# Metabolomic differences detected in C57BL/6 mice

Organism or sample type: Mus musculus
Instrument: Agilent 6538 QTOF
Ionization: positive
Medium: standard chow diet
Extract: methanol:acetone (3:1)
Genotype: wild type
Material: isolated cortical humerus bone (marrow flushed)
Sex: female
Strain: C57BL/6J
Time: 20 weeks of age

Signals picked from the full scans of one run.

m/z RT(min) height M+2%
144.990 10.18 1.3e3 -
117.957 10.20 1.2e3 -
102.127 10.22 2.8e3 -
130.155 10.22 2.1e3 -
172.861 10.22 1.8e3 -
179.904 10.22 1.3e3 -
161.977 10.24 1.9e3 -
240.839 10.24 1.2e3 -
157.891 10.27 1.5e3 -
193.928 10.29 2.4e3 -
231.900 10.31 2.9e3 -
161.981 10.34 1.6e3 -
128.948 10.36 1.8e3 -
226.152 10.36 1.4e3 -
278.886 10.36 1.1e3 -
164.929 10.38 1.4e3 -
217.103 10.40 4.4e3 -
120.964 10.40 4.4e3 -
111.940 10.40 4.0e3 -
194.932 10.40 1.4e3 -
132.099 10.43 1.4e3 -
179.904 10.45 1.3e3 -
289.119 10.45 1.2e3 -
272.873 10.45 1.2e3 -
105.068 10.45 1.2e3 -
262.918 10.49 1.9e3 -
301.134 10.49 1.8e3 -
217.097 10.52 4.4e3 -
236.851 10.52 1.8e3 -
111.943 10.56 3.7e3 -
156.887 10.59 8.2e3 -
241.882 10.59 1.8e3 -
138.965 10.59 1.3e3 -
222.895 10.61 1.3e3 -
231.905 10.63 3.8e3 -
324.886 10.63 1.2e3 -
215.119 10.65 1.6e3 -
301.140 10.65 1.1e3 -
139.104 10.68 2.3e3 -
214.136 10.68 2.2e3 -
172.861 10.68 1.6e3 -
197.915 10.70 1.7e3 -
216.918 10.74 1.2e3 -
278.892 10.74 1.1e3 -
110.941 10.77 3.0e3 -
241.877 10.77 2.0e3 -
161.977 10.79 1.9e3 -
123.962 10.81 4.0e3 -
566.805 10.81 1.2e3 -
305.154 10.84 2.3e3 -
198.125 10.84 1.4e3 -
144.923 10.86 1.4e3 -
148.906 10.86 1.3e3 -
126.089 10.86 1.2e3 -
324.886 10.88 1.3e3 -
158.070 10.88 1.1e3 -
111.940 10.90 3.2e3 -
139.100 10.90 1.7e3 -
193.928 10.93 1.5e3 -
267.261 10.93 1.2e3 -
1559.909 10.95 1.6e3 -
319.219 10.95 1.3e3 -
265.881 10.95 1.1e3 -
134.891 10.99 2.1e3 -
157.886 10.99 1.5e3 -
126.961 11.02 3.1e3 -
243.936 11.02 1.4e3 -
353.263 11.04 1.8e3 -
334.841 11.04 1.2e3 -
204.884 11.06 2.1e3 -
285.271 11.06 1.4e3 -
282.902 11.06 1.2e3 -
226.152 11.08 1.6e3 -
154.890 11.08 1.2e3 -
217.097 11.11 4.2e3 -
179.904 11.11 1.2e3 -
185.095 11.13 1.9e3 -
141.957 11.15 2.9e3 -
170.069 11.18 1.8e3 -
161.101 11.18 1.5e3 -
229.085 11.18 1.4e3 -
123.962 11.20 3.5e3 -
108.957 11.22 4.6e3 -
215.119 11.22 1.7e3 -
200.852 11.22 1.6e3 -
353.256 11.24 1.4e3 -
172.861 11.29 1.5e3 -
114.088 11.31 1.4e3 -
221.874 11.31 1.2e3 -
173.076 11.31 1.2e3 -
193.923 11.36 1.9e3 -
116.928 11.36 1.4e3 -
134.891 11.40 1.8e3 -
222.895 11.40 1.4e3 -
130.155 11.43 1.5e3 -
161.101 11.45 1.2e3 -
301.134 11.47 1.7e3 -
139.100 11.47 1.7e3 -
318.871 11.47 1.2e3 -
114.914 11.49 2.9e3 -
